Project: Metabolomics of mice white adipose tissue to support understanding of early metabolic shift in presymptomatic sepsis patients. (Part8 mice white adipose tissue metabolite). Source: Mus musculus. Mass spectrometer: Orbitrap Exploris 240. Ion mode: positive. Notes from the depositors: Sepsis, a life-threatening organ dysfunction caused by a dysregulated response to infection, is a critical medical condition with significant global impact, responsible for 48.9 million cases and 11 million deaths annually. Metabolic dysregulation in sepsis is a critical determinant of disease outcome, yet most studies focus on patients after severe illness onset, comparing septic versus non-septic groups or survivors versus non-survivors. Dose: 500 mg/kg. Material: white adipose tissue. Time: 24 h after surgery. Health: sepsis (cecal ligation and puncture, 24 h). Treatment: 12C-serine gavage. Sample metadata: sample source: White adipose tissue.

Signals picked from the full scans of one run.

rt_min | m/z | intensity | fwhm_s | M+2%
6.32 | 341.181 | 1.4e5 | 3 | -
6.32 | 231.170 | 1.1e5 | 3 | -
6.32 | 540.029 | 9.4e4 | 8 | -
6.32 | 263.149 | 5.2e4 | 4 | -
6.33 | 130.159 | 5.7e5 | 3 | -
6.33 | 344.207 | 1.7e5 | 3 | -
6.33 | 204.123 | 1.5e5 | 3 | -
6.33 | 158.096 | 1.1e5 | 201 | -
6.33 | 828.089 | 8.4e4 | 3 | -
6.33 | 154.123 | 7.2e4 | 4 | -
6.33 | 828.256 | 6.4e4 | 3 | -
6.34 | 183.102 | 4.6e5 | 5 | -
6.34 | 278.186 | 4.4e5 | 3 | -
6.34 | 388.233 | 1.7e5 | 3 | -
6.34 | 199.144 | 1.4e5 | 3 | -
6.34 | 284.170 | 1.3e5 | 3 | -
6.34 | 266.148 | 9.8e4 | 3 | -
6.34 | 267.144 | 9.5e4 | 3 | -
6.34 | 152.020 | 8.8e4 | 4 | -
6.34 | 405.524 | 6.2e4 | 8 | -
6.34 | 201.112 | 5.8e4 | 7 | -
6.35 | 239.137 | 2.0e5 | 4 | -
6.35 | 223.094 | 9.6e4 | 30 | -
6.35 | 555.364 | 7.4e4 | 3 | -
6.35 | 112.112 | 5.5e4 | 4 | -
6.36 | 418.265 | 3.0e5 | 3 | -
6.36 | 172.133 | 1.9e5 | 5 | -
6.36 | 156.138 | 1.6e5 | 2 | -
6.36 | 225.110 | 1.4e5 | 12 | -
6.36 | 405.273 | 6.0e4 | 8 | -
6.37 | 252.166 | 4.7e5 | 3 | -
6.37 | 287.081 | 8.2e4 | 3 | -
6.37 | 281.912 | 6.5e4 | 81 | -
6.39 | 253.164 | 4.9e5 | 4 | -
6.39 | 188.152 | 3.1e5 | 2 | -
6.39 | 416.228 | 3.1e5 | 3 | -
6.39 | 416.212 | 3.0e5 | 3 | -
6.39 | 128.131 | 8.3e4 | 2 | -
6.40 | 102.091 | 1.5e5 | 17 | -
6.40 | 283.213 | 1.2e5 | 3 | -
6.40 | 269.222 | 9.1e4 | 3 | -
6.40 | 181.086 | 6.6e4 | 4 | -
6.41 | 419.775 | 1.6e5 | 3 | -
6.41 | 237.133 | 9.7e4 | 3 | -
6.41 | 581.380 | 8.6e4 | 3 | -
6.41 | 197.128 | 8.1e4 | 4 | -
6.42 | 149.074 | 2.1e5 | 3 | -
6.42 | 301.119 | 1.5e5 | 3 | -
6.42 | 278.233 | 1.4e5 | 4 | -
6.42 | 211.144 | 1.1e5 | 5 | -
6.42 | 252.144 | 8.3e4 | 14 | -
6.42 | 246.206 | 5.5e4 | 5 | -
6.43 | 350.207 | 8.6e4 | 3 | -
6.43 | 173.081 | 5.5e4 | 10 | -
6.44 | 358.222 | 3.7e5 | 3 | -
6.44 | 129.055 | 1.9e5 | 3 | -
6.44 | 374.239 | 1.7e5 | 4 | -
6.44 | 517.778 | 5.6e4 | 68 | -
6.45 | 81.070 | 6.2e5 | 3 | -
6.45 | 202.180 | 5.1e5 | 3 | -
6.45 | 127.075 | 4.1e5 | 3 | -
6.45 | 109.065 | 2.0e5 | 3 | -
6.45 | 279.135 | 1.5e5 | 4 | -
6.45 | 167.068 | 1.2e5 | 3 | -
6.45 | 292.176 | 8.6e4 | 2 | -
6.45 | 122.060 | 5.7e4 | 6 | -
6.47 | 156.102 | 3.1e5 | 3 | -
6.47 | 462.291 | 1.4e5 | 4 | -
6.47 | 188.128 | 1.4e5 | 3 | -
6.47 | 234.134 | 1.2e5 | 3 | -
6.47 | 174.112 | 1.1e5 | 3 | -
6.47 | 72.044 | 7.8e4 | 81 | -
6.47 | 196.095 | 5.9e4 | 6 | -
6.47 | 121.065 | 5.7e4 | 4 | -
6.48 | 389.588 | 3.4e5 | 6 | -
6.48 | 650.360 | 3.0e5 | 3 | -
6.48 | 146.081 | 9.6e4 | 350 | -
6.48 | 228.232 | 5.5e4 | 81 | -
6.49 | 460.239 | 2.1e5 | 4 | -
6.49 | 328.197 | 1.8e5 | 3 | -
6.49 | 158.118 | 1.6e5 | 5 | -
6.49 | 222.149 | 1.3e5 | 6 | -
6.49 | 180.100 | 7.9e4 | 4 | -
6.49 | 189.112 | 5.7e4 | 5 | -
6.50 | 179.128 | 9.8e4 | 7 | -
6.50 | 218.139 | 9.1e4 | 3 | -
6.50 | 258.170 | 5.4e4 | 3 | -
6.51 | 185.078 | 2.0e5 | 3 | -
6.51 | 145.086 | 1.9e5 | 3 | -
6.51 | 209.165 | 6.7e4 | 3 | -
6.52 | 414.249 | 4.2e5 | 4 | -
6.52 | 665.290 | 1.6e5 | 3 | -
6.52 | 191.128 | 1.1e5 | 6 | -
6.53 | 446.260 | 5.3e5 | 3 | -
6.53 | 314.217 | 1.7e5 | 3 | -
6.53 | 297.191 | 1.6e5 | 3 | -
6.53 | 160.133 | 1.3e5 | 5 | -
6.53 | 182.116 | 6.4e4 | 3 | -
6.54 | 99.044 | 1.5e5 | 9 | -
6.54 | 282.191 | 1.2e5 | 3 | -
6.56 | 372.202 | 4.6e5 | 3 | -
6.56 | 253.164 | 3.5e5 | 3 | -
6.56 | 195.088 | 2.3e5 | 3 | -
6.56 | 418.265 | 1.9e5 | 3 | -
6.56 | 213.073 | 9.3e4 | 3 | -
6.56 | 197.081 | 8.2e4 | 3 | -
6.56 | 248.222 | 7.5e4 | 3 | -
6.56 | 125.060 | 5.7e4 | 34 | -
6.57 | 504.265 | 1.5e5 | 3 | -
6.58 | 223.154 | 2.9e5 | 5 | -
6.58 | 415.254 | 1.2e5 | 3 | -
6.58 | 349.217 | 1.2e5 | 3 | -
6.58 | 697.427 | 6.7e4 | 3 | -
6.59 | 177.091 | 1.1e5 | 3 | -
6.59 | 432.783 | 5.8e4 | 5 | -
6.60 | 372.223 | 2.1e5 | 3 | -
6.60 | 230.175 | 8.1e4 | 3 | -
6.60 | 155.118 | 5.6e4 | 6 | -
6.61 | 497.480 | 6.0e5 | 3 | -
6.61 | 490.286 | 4.2e5 | 3 | -
6.61 | 225.160 | 2.7e5 | 3 | -
6.61 | 99.080 | 1.0e5 | 15 | -
6.61 | 312.165 | 7.9e4 | 3 | -
6.61 | 772.659 | 5.3e4 | 4 | -
6.62 | 187.096 | 4.8e5 | 3 | -
6.62 | 171.102 | 3.2e5 | 7 | -
6.62 | 111.080 | 1.4e5 | 29 | -
6.62 | 204.123 | 1.3e5 | 3 | -
6.62 | 151.075 | 1.3e5 | 3 | -
6.62 | 209.078 | 1.2e5 | 3 | -
6.62 | 363.249 | 9.8e4 | 3 | -
6.64 | 462.291 | 1.5e5 | 3 | -
6.64 | 761.779 | 1.3e5 | 3 | -
6.64 | 314.175 | 1.2e5 | 7 | -
6.64 | 548.291 | 1.1e5 | 3 | -
6.64 | 168.066 | 5.6e4 | 4 | -
6.65 | 334.222 | 4.0e5 | 3 | -
6.65 | 262.165 | 3.3e5 | 3 | -
6.65 | 358.244 | 1.3e5 | 3 | -
6.65 | 136.076 | 7.0e4 | 6 | -
6.66 | 267.180 | 3.9e5 | 7 | -
6.66 | 212.118 | 2.5e5 | 3 | -
6.66 | 350.254 | 1.7e5 | 3 | -
6.66 | 284.147 | 5.5e4 | 3 | -
6.67 | 680.775 | 4.0e5 | 3 | -
6.67 | 143.107 | 2.9e5 | 23 | -
6.67 | 160.133 | 1.8e5 | 4 | -
6.67 | 142.123 | 1.3e5 | 3 | -
6.67 | 681.376 | 1.2e5 | 3 | -
6.67 | 97.101 | 9.2e4 | 5 | -
6.67 | 182.117 | 6.0e4 | 11 | -
6.67 | 152.071 | 5.5e4 | 33 | -
6.68 | 850.467 | 5.1e5 | 3 | -
6.68 | 534.312 | 4.3e5 | 3 | -
6.68 | 680.976 | 3.2e5 | 3 | -
6.68 | 483.647 | 3.0e5 | 7 | -
6.68 | 198.160 | 2.8e5 | 3 | -
6.68 | 680.575 | 2.3e5 | 3 | -
6.68 | 681.177 | 1.9e5 | 3 | -
6.68 | 199.126 | 1.7e5 | 22 | -
6.68 | 253.116 | 1.5e5 | 3 | -
6.68 | 724.966 | 1.5e5 | 6 | -
6.68 | 186.112 | 1.2e5 | 5 | -
6.68 | 213.160 | 8.9e4 | 113 | -
6.68 | 244.154 | 8.7e4 | 6 | -
6.68 | 856.464 | 6.3e4 | 3 | -
6.68 | 231.134 | 6.0e4 | 3 | -
6.69 | 416.249 | 3.0e5 | 3 | -
6.69 | 363.237 | 7.8e4 | 6 | -
6.70 | 224.084 | 5.6e5 | 3 | -
6.70 | 362.987 | 1.1e5 | 5 | -
6.70 | 115.037 | 8.8e4 | 87 | -
6.71 | 165.091 | 2.4e5 | 5 | -
6.71 | 412.210 | 1.7e5 | 3 | -
6.71 | 506.317 | 1.3e5 | 3 | -
6.71 | 148.039 | 1.2e5 | 4 | -
6.71 | 248.113 | 7.1e4 | 22 | -
6.71 | 229.106 | 6.2e4 | 15 | -
6.71 | 144.102 | 6.1e4 | 39 | -
6.72 | 167.107 | 4.5e5 | 9 | -
6.72 | 185.117 | 3.5e5 | 4 | -
6.72 | 887.484 | 3.1e5 | 3 | -
6.72 | 73.065 | 3.0e5 | 7 | -
6.72 | 887.735 | 2.4e5 | 3 | -
6.72 | 887.233 | 1.2e5 | 3 | -
6.72 | 149.117 | 1.2e5 | 3 | -
6.72 | 710.189 | 9.0e4 | 3 | -
6.72 | 710.389 | 8.7e4 | 3 | -
6.72 | 139.112 | 8.3e4 | 8 | -
6.72 | 207.099 | 6.8e4 | 11 | -
6.74 | 240.181 | 4.8e5 | 3 | -
6.74 | 393.755 | 4.7e5 | 4 | -
6.74 | 306.191 | 4.2e5 | 3 | -
6.74 | 578.338 | 2.8e5 | 3 | -
6.74 | 394.754 | 1.6e5 | 4 | -
6.74 | 129.091 | 1.4e5 | 5 | -
6.74 | 262.839 | 9.8e4 | 3 | -
6.74 | 324.165 | 9.4e4 | 5 | -
6.74 | 83.085 | 9.2e4 | 40 | -
6.74 | 316.108 | 7.8e4 | 5 | -
6.74 | 331.079 | 7.0e4 | 5 | -
6.74 | 227.022 | 6.4e4 | 5 | -
6.74 | 253.068 | 6.0e4 | 23 | -
6.75 | 194.025 | 1.3e5 | 4 | -
6.75 | 271.115 | 1.1e5 | 5 | -
6.75 | 169.133 | 7.4e4 | 3 | -
6.76 | 206.154 | 4.6e5 | 4 | -
6.76 | 123.117 | 4.2e5 | 3 | -
6.76 | 310.150 | 3.7e5 | 5 | -
6.76 | 209.115 | 3.3e5 | 3 | -
6.76 | 460.275 | 2.6e5 | 3 | -
6.76 | 205.988 | 5.9e4 | 70 | -
6.77 | 233.102 | 4.0e5 | 5 | -
6.77 | 550.344 | 1.1e5 | 3 | -
6.77 | 175.133 | 7.8e4 | 7 | -
6.77 | 490.807 | 6.2e4 | 3 | -
6.78 | 215.125 | 5.1e5 | 5 | -
6.78 | 117.091 | 4.1e5 | 5 | -
6.78 | 293.123 | 2.7e5 | 5 | -
6.78 | 137.060 | 6.1e4 | 3 | -
6.79 | 346.324 | 4.5e5 | 3 | -
6.79 | 518.983 | 1.6e5 | 3 | -
6.79 | 622.364 | 1.2e5 | 3 | -
6.79 | 402.270 | 1.0e5 | 6 | -
6.79 | 733.127 | 9.6e4 | 3 | -
6.79 | 149.096 | 8.6e4 | 9 | -
6.79 | 105.070 | 6.9e4 | 3 | -
6.79 | 103.050 | 5.9e4 | 80 | -
6.80 | 698.613 | 5.1e5 | 3 | -
6.80 | 931.147 | 3.3e5 | 3 | -
6.80 | 88.022 | 2.2e5 | 3 | -
6.80 | 328.233 | 1.7e5 | 4 | -
6.80 | 400.218 | 9.3e4 | 3 | -
6.80 | 139.123 | 8.6e4 | 3 | -
6.80 | 284.207 | 7.3e4 | 4 | -
6.81 | 188.093 | 2.6e5 | 3 | -
6.81 | 311.206 | 1.6e5 | 4 | -
6.81 | 243.122 | 7.1e4 | 28 | -
6.81 | 211.094 | 6.9e4 | 42 | -
6.83 | 143.070 | 2.7e5 | 3 | -
6.83 | 504.302 | 2.2e5 | 3 | -
6.83 | 350.217 | 1.6e5 | 3 | -
6.83 | 139.075 | 9.6e4 | 60 | -
6.83 | 167.071 | 9.6e4 | 5 | -
6.83 | 131.052 | 9.2e4 | 4 | -
6.83 | 283.152 | 6.1e4 | 5 | -
6.83 | 70.065 | 5.3e4 | 81 | -
6.84 | 202.144 | 2.7e5 | 5 | -
6.84 | 304.696 | 2.6e5 | 3 | -
6.84 | 296.183 | 2.2e5 | 3 | -
6.84 | 333.699 | 1.5e5 | 3 | -
6.84 | 246.862 | 5.5e4 | 80 | -
6.85 | 95.085 | 6.1e5 | 7 | -
6.85 | 141.091 | 3.8e5 | 3 | -
6.85 | 232.154 | 3.7e5 | 3 | -
6.85 | 153.091 | 3.4e5 | 5 | -
6.85 | 152.107 | 2.9e5 | 3 | -
6.85 | 125.096 | 2.9e5 | 19 | -
6.85 | 211.133 | 2.4e5 | 8 | -
6.85 | 123.080 | 2.2e5 | 36 | -
6.85 | 135.080 | 2.1e5 | 3 | -
6.85 | 214.144 | 2.1e5 | 3 | -
6.85 | 142.123 | 2.0e5 | 4 | -
6.85 | 159.102 | 2.0e5 | 3 | -
6.85 | 203.128 | 1.3e5 | 3 | -
6.85 | 231.123 | 1.2e5 | 3 | -
6.85 | 780.987 | 1.1e5 | 3 | -
6.85 | 184.133 | 1.0e5 | 10 | -
6.86 | 867.320 | 1.8e5 | 3 | -
6.86 | 780.788 | 1.4e5 | 3 | -
6.86 | 780.689 | 1.4e5 | 3 | -
6.86 | 154.123 | 1.4e5 | 5 | -
6.86 | 446.296 | 8.5e4 | 5 | -
6.86 | 182.118 | 7.7e4 | 4 | -
6.86 | 238.144 | 6.3e4 | 13 | -
6.86 | 168.919 | 5.5e4 | 46 | -
6.86 | 134.959 | 5.2e4 | 55 | -
6.87 | 109.101 | 5.4e5 | 8 | -
6.87 | 186.149 | 2.3e5 | 4 | -
6.87 | 187.133 | 1.8e5 | 4 | -
6.87 | 210.089 | 1.4e5 | 4 | -
6.87 | 67.054 | 8.4e4 | 5 | -
6.87 | 119.085 | 8.1e4 | 5 | -
6.87 | 217.068 | 6.2e4 | 45 | -
6.88 | 326.709 | 4.6e5 | 3 | -
6.88 | 548.328 | 1.7e5 | 3 | -
6.88 | 255.120 | 9.8e4 | 5 | -
6.88 | 287.148 | 9.6e4 | 43 | -
6.88 | 253.141 | 5.7e4 | 10 | -
6.89 | 163.039 | 2.2e5 | 3 | -
6.89 | 372.259 | 2.0e5 | 4 | -
6.89 | 149.023 | 1.6e5 | 5 | -
6.89 | 199.169 | 5.7e4 | 20 | -
6.90 | 241.068 | 5.1e5 | 3 | -
6.90 | 140.107 | 4.5e5 | 3 | -
6.90 | 283.106 | 2.4e5 | 3 | -
6.90 | 112.112 | 1.3e5 | 3 | -
6.90 | 255.243 | 7.5e4 | 5 | -
6.91 | 696.438 | 5.3e5 | 3 | -
6.91 | 348.722 | 4.3e5 | 3 | -
6.91 | 237.170 | 1.7e5 | 8 | -
6.91 | 114.066 | 7.1e4 | 88 | -
6.92 | 234.134 | 5.8e5 | 3 | -
6.92 | 357.236 | 4.5e5 | 3 | -
6.92 | 239.089 | 3.0e5 | 3 | -
6.92 | 155.070 | 2.5e5 | 3 | -
6.92 | 199.096 | 1.8e5 | 7 | -
6.92 | 111.044 | 1.6e5 | 4 | -
6.92 | 127.112 | 1.2e5 | 7 | -
6.92 | 333.300 | 9.8e4 | 151 | -
6.92 | 128.071 | 8.8e4 | 124 | -
6.92 | 248.900 | 7.7e4 | 91 | -
6.94 | 408.251 | 2.1e5 | 3 | -
6.94 | 712.994 | 1.3e5 | 3 | -
6.94 | 215.093 | 1.1e5 | 351 | -
6.95 | 87.044 | 2.4e5 | 4 | -
6.95 | 201.112 | 1.9e5 | 3 | -
6.95 | 258.170 | 1.7e5 | 2 | -
6.95 | 578.040 | 1.1e5 | 10 | -
6.96 | 227.175 | 4.6e5 | 3 | -
6.96 | 294.179 | 4.2e5 | 3 | -
6.96 | 740.465 | 3.4e5 | 3 | -
6.96 | 370.736 | 3.2e5 | 3 | -
6.96 | 272.197 | 3.0e5 | 3 | -
6.96 | 416.286 | 1.3e5 | 3 | -
6.96 | 177.112 | 1.0e5 | 3 | -
6.96 | 243.122 | 9.0e4 | 11 | -
6.96 | 216.100 | 8.7e4 | 3 | -
6.96 | 433.781 | 8.0e4 | 9 | -
6.96 | 217.068 | 7.0e4 | 19 | -
6.96 | 166.086 | 6.0e4 | 3 | -
6.97 | 453.344 | 4.3e5 | 3 | -
6.97 | 115.075 | 3.4e5 | 11 | -
6.97 | 182.190 | 3.1e5 | 3 | -
6.97 | 103.075 | 5.9e4 | 9 | -
6.98 | 219.063 | 5.4e5 | 2 | -
6.98 | 933.466 | 2.7e5 | 3 | -
6.98 | 392.749 | 2.3e5 | 3 | -
6.98 | 231.135 | 2.2e5 | 5 | -
6.98 | 179.070 | 2.0e5 | 3 | -
6.98 | 281.196 | 1.5e5 | 7 | -
6.98 | 151.075 | 1.1e5 | 5 | -
6.98 | 933.227 | 9.5e4 | 3 | -
6.98 | 89.964 | 7.7e4 | 9 | -
6.99 | 933.525 | 2.3e5 | 3 | -
6.99 | 933.287 | 1.5e5 | 3 | -
6.99 | 116.986 | 1.3e5 | 80 | -
6.99 | 236.072 | 8.5e4 | 83 | -
6.99 | 902.021 | 8.2e4 | 3 | -
6.99 | 198.185 | 5.9e4 | 9 | -
7.00 | 826.936 | 2.2e5 | 4 | -
7.00 | 242.223 | 2.2e5 | 3 | -
7.00 | 826.852 | 2.1e5 | 3 | -
7.00 | 763.402 | 2.0e5 | 3 | -
7.00 | 342.189 | 1.8e5 | 3 | -
7.00 | 763.479 | 1.7e5 | 3 | -
7.00 | 763.247 | 1.2e5 | 2 | -
7.00 | 246.862 | 5.9e4 | 8 | -
7.00 | 148.097 | 5.4e4 | 10 | -
7.01 | 277.128 | 3.8e5 | 3 | -
7.01 | 219.123 | 3.2e5 | 3 | -
7.01 | 252.207 | 3.1e5 | 3 | -
7.01 | 195.099 | 3.1e5 | 3 | -
7.01 | 299.110 | 2.9e5 | 3 | -
7.01 | 294.155 | 2.2e5 | 3 | -
7.01 | 826.768 | 2.1e5 | 3 | -
7.01 | 240.121 | 1.6e5 | 3 | -
7.01 | 241.105 | 1.3e5 | 3 | -
7.01 | 175.096 | 1.2e5 | 3 | -
7.01 | 535.344 | 1.2e5 | 7 | -
7.01 | 197.079 | 1.1e5 | 4 | -
7.01 | 157.086 | 1.1e5 | 11 | -
7.01 | 117.070 | 1.1e5 | 3 | -
7.01 | 189.112 | 8.4e4 | 3 | -
7.01 | 460.312 | 7.0e4 | 3 | -
7.01 | 244.154 | 5.8e4 | 9 | -
7.01 | 247.154 | 5.4e4 | 4 | -
7.01 | 156.102 | 5.4e4 | 9 | -
7.02 | 227.212 | 3.1e5 | 3 | -
7.02 | 294.215 | 2.6e5 | 3 | -
7.02 | 209.041 | 2.2e5 | 3 | -
7.02 | 203.128 | 6.0e4 | 6 | -
7.02 | 157.122 | 5.7e4 | 3 | -
7.02 | 135.080 | 5.5e4 | 9 | -
7.04 | 212.176 | 3.6e5 | 3 | -
7.04 | 116.107 | 2.5e5 | 4 | -
7.04 | 779.386 | 1.2e5 | 5 | -
7.04 | 143.118 | 1.2e5 | 3 | -
7.04 | 818.157 | 1.1e5 | 5 | -
7.04 | 251.126 | 6.8e4 | 8 | -
7.04 | 86.060 | 6.5e4 | 9 | -
7.05 | 111.117 | 4.2e5 | 3 | -
7.05 | 169.120 | 3.4e5 | 3 | -
7.05 | 69.070 | 3.2e5 | 3 | -
7.05 | 266.223 | 2.4e5 | 3 | -
7.05 | 231.159 | 1.1e5 | 5 | -
7.05 | 249.170 | 1.0e5 | 6 | -
7.05 | 83.049 | 5.9e4 | 7 | -
7.06 | 158.118 | 2.2e5 | 4 | -
7.06 | 213.110 | 1.8e5 | 5 | -
